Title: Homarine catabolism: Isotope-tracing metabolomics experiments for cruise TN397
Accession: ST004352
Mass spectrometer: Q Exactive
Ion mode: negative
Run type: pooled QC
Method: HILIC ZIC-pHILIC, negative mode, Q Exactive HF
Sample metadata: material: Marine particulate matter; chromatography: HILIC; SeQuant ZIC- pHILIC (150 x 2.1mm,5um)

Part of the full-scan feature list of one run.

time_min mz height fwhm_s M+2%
7.58 155.0819 7.5e4 15 -
7.58 226.9248 6.6e4 21 -
7.61 178.8435 2.3e5 47 -
7.61 158.0465 1.2e5 11 -
7.61 80.9021 8.9e4 14 -
7.62 208.1102 1.1e5 35 -
7.64 290.0073 1.2e5 26 -
7.64 61.0368 1.2e5 20 -
7.65 100.9846 1.2e5 69 -
7.65 292.0050 9.5e4 27 -
7.65 124.0194 5.7e4 5 -
7.67 78.9046 9.3e4 13 -
7.67 95.0603 8.2e4 9 -
7.67 152.0015 6.5e4 14 -
7.68 184.8224 1.3e5 24 -
7.68 158.8443 1.0e5 16 -
7.68 90.9702 8.5e4 9 -
7.70 71.0127 8.9e4 53 -
7.70 161.0826 8.7e4 6 -
7.70 173.0462 7.3e4 7 -
7.70 138.0220 5.6e4 23 -
7.71 76.9869 4.3e5 5 -
7.71 91.0210 3.5e5 107 -
7.71 303.8869 1.5e5 6 -
7.74 160.8423 1.6e5 25 -
7.74 154.0866 7.5e4 6 -
7.74 174.9062 6.7e4 6 -
7.76 115.0754 3.6e5 294 -
7.76 301.8890 2.0e5 13 -
7.76 91.0389 8.0e4 7 -
7.76 61.0431 6.7e4 13 -
7.77 78.9048 8.9e4 20 -
7.77 77.9684 7.7e4 10 -
7.79 182.8244 2.4e5 18 -
7.81 95.9750 1.0e5 73 -
7.81 139.9372 9.0e4 14 -
7.81 255.8820 6.7e4 11 -
7.81 124.0207 6.0e4 6 -
7.82 78.9308 8.9e4 24 -
7.82 78.9658 8.5e4 11 -
7.82 124.0669 5.7e4 10 -
7.84 61.9982 1.4e5 40 -
7.84 198.0782 7.6e4 6 -
7.85 180.8264 1.4e5 23 -
7.85 61.0270 1.3e5 34 -
7.87 141.0006 9.1e4 47 -
7.87 73.0158 8.5e4 10 -
7.87 146.0352 8.2e4 5 -
7.87 80.9547 8.0e4 10 -
7.87 138.0220 6.3e4 21 -
7.88 98.0349 1.1e5 7 -
7.88 165.0775 6.1e4 6 -
7.90 131.0354 4.2e5 6 -
7.90 133.0511 4.2e5 6 -
7.90 76.9869 4.0e5 6 -
7.90 148.0509 3.9e5 9 -
7.90 130.0401 3.5e5 6 -
7.90 66.0085 3.5e5 7 -
7.90 171.0670 2.7e5 8 -
7.90 158.0075 2.6e5 125 -
7.90 80.8773 1.8e5 16 -
7.90 156.9970 1.5e5 10 -
7.90 78.8808 1.4e5 23 -
7.90 78.9542 1.1e5 33 -
7.90 94.0287 9.5e4 16 -
7.90 162.0778 8.9e4 12 -
7.90 160.0622 8.7e4 6 -
7.90 78.9549 8.0e4 26 -
7.90 107.0370 7.9e4 22 -
7.90 94.9127 7.8e4 7 -
7.90 120.0193 7.3e4 6 -
7.90 190.0731 7.2e4 13 -
7.90 135.0554 6.7e4 20 -
7.91 80.9535 1.2e5 17 -
7.91 173.0926 6.3e4 17 -
7.93 102.0550 2.1e5 39 -
7.94 72.9919 1.2e5 6 -
7.94 61.0272 1.0e5 18 -
7.94 82.9598 7.7e4 17 -
7.96 152.9951 2.8e5 11 -
7.96 197.9955 2.5e5 12 -
7.96 277.9224 1.7e5 14 -
7.96 61.0360 1.5e5 48 -
7.96 214.0811 1.2e5 20 -
7.96 80.9025 8.8e4 17 -
7.96 154.0866 5.9e4 12 -
7.97 195.9975 2.5e5 13 -
7.97 180.8415 2.5e5 47 -
7.97 275.9244 1.1e5 14 -
7.97 127.0503 7.4e4 22 -
7.97 173.0461 5.3e4 8 -
7.97 136.9476 4.9e4 46 -
7.99 279.9201 1.1e5 12 -
7.99 222.7647 5.4e4 8 -
7.99 124.0688 4.9e4 19 -
8.00 101.0597 2.5e5 58 -
8.00 135.0303 9.1e4 28 -
8.00 119.0241 7.8e4 8 -
8.00 91.0389 6.7e4 22 -
8.02 123.0189 5.9e4 14 -
8.02 78.9658 5.6e4 7 -
8.04 150.0301 4.8e4 7 -
8.04 110.0238 4.4e4 4 -
8.05 267.0739 3.5e5 20 -
8.05 301.6836 1.0e5 34 -
8.05 117.0911 7.3e4 7 -
8.05 80.9539 6.5e4 13 -
8.07 119.0605 4.0e4 5 -
8.08 101.0346 6.0e4 14 -
8.08 137.0460 4.2e4 9 -
8.10 290.0072 7.5e4 30 -
8.13 61.0364 1.5e5 9 -
8.13 266.0898 1.2e5 15 -
8.14 184.8225 7.3e4 18 -
8.14 117.0185 5.3e4 26 -
8.14 154.9466 4.8e4 9 -
8.16 235.1214 7.4e4 19 -
8.16 135.0555 6.0e4 14 -
8.16 152.0458 4.4e4 5 -
8.17 170.9964 5.8e4 8 -
8.19 109.9410 9.8e4 49 -
8.19 173.0926 6.5e4 9 -
8.19 110.0237 6.2e4 10 -
8.19 100.0030 5.5e4 9 -
8.19 120.0193 3.9e4 5 -
8.20 332.8599 9.6e4 22 -
8.20 90.9702 8.5e4 32 -
8.20 61.0044 7.5e4 43 -
8.20 127.0503 5.9e4 17 -
8.20 61.2216 5.4e4 6 -
8.20 129.0297 4.9e4 8 -
8.20 183.9511 4.5e4 34 -
8.22 78.9657 6.0e4 44 -
8.22 139.0505 5.0e4 17 -
8.22 105.0183 4.9e4 18 -
8.23 61.0270 9.7e4 7 -
8.25 74.9927 1.2e5 55 -
8.25 157.0115 5.7e4 10 -
8.25 99.0553 3.8e4 12 -
8.27 96.9838 1.2e5 70 -
8.27 119.0241 7.1e4 17 -
8.27 119.0605 5.4e4 23 -
8.27 185.0826 5.2e4 21 -
8.27 222.7646 3.9e4 7 -
8.28 131.0354 3.6e5 7 -
8.28 171.0670 2.4e5 6 -
8.28 159.0669 2.3e5 7 -
8.28 96.0557 1.8e5 9 -
8.28 144.0559 1.6e5 7 -
8.28 162.0666 1.4e5 8 -
8.28 198.0782 1.2e5 5 -
8.28 172.0622 9.9e4 9 -
8.28 89.0134 9.7e4 27 -
8.28 133.0399 8.6e4 7 -
8.28 173.0463 8.4e4 7 -
8.28 161.0826 7.8e4 19 -
8.28 160.0509 7.4e4 38 -
8.28 187.0620 7.3e4 30 -
8.28 184.0622 7.2e4 8 -
8.28 123.0667 6.2e4 5 -
8.28 95.0604 6.2e4 19 -
8.28 92.0325 5.7e4 11 -
8.28 94.0400 4.4e4 6 -
8.30 61.0022 2.3e5 7 -
8.30 76.9869 2.1e5 7 -
8.30 174.9062 1.3e5 31 -
8.30 94.0287 9.5e4 29 -
8.30 76.0029 7.8e4 25 -
8.30 174.0779 7.4e4 19 -
8.30 188.0572 6.2e4 5 -
8.30 165.0776 6.0e4 19 -
8.30 200.0939 5.9e4 16 -
8.30 94.0036 4.5e4 7 -
8.30 164.0823 4.4e4 16 -
8.30 188.0931 4.3e4 12 -
8.31 330.8619 7.5e4 19 -
8.31 253.8837 6.8e4 24 -
8.33 214.0803 8.6e4 16 -
8.34 98.0348 7.5e4 26 -
8.34 154.0867 7.1e4 17 -
8.34 82.9598 5.7e4 29 -
8.34 215.0095 5.7e4 26 -
8.34 284.2680 5.1e4 5 -
8.36 107.0371 4.8e4 4 -
8.37 139.9373 8.6e4 64 -
8.37 255.8819 6.5e4 23 -
8.37 61.0268 6.3e4 20 -
8.40 104.0243 9.0e4 12 -
8.40 138.0300 7.7e4 40 -
8.40 124.0709 3.7e4 7 -
8.42 190.0729 6.2e4 31 -
8.42 184.0622 6.0e4 7 -
8.42 158.0464 4.8e4 23 -
8.42 191.0935 4.3e4 12 -
8.42 174.0666 4.0e4 6 -
8.45 61.0361 8.0e4 26 -
8.45 471.9434 6.8e4 12 -
8.47 176.9042 1.2e5 26 -
8.47 135.0303 4.8e4 14 -
8.47 115.0027 3.9e4 7 -
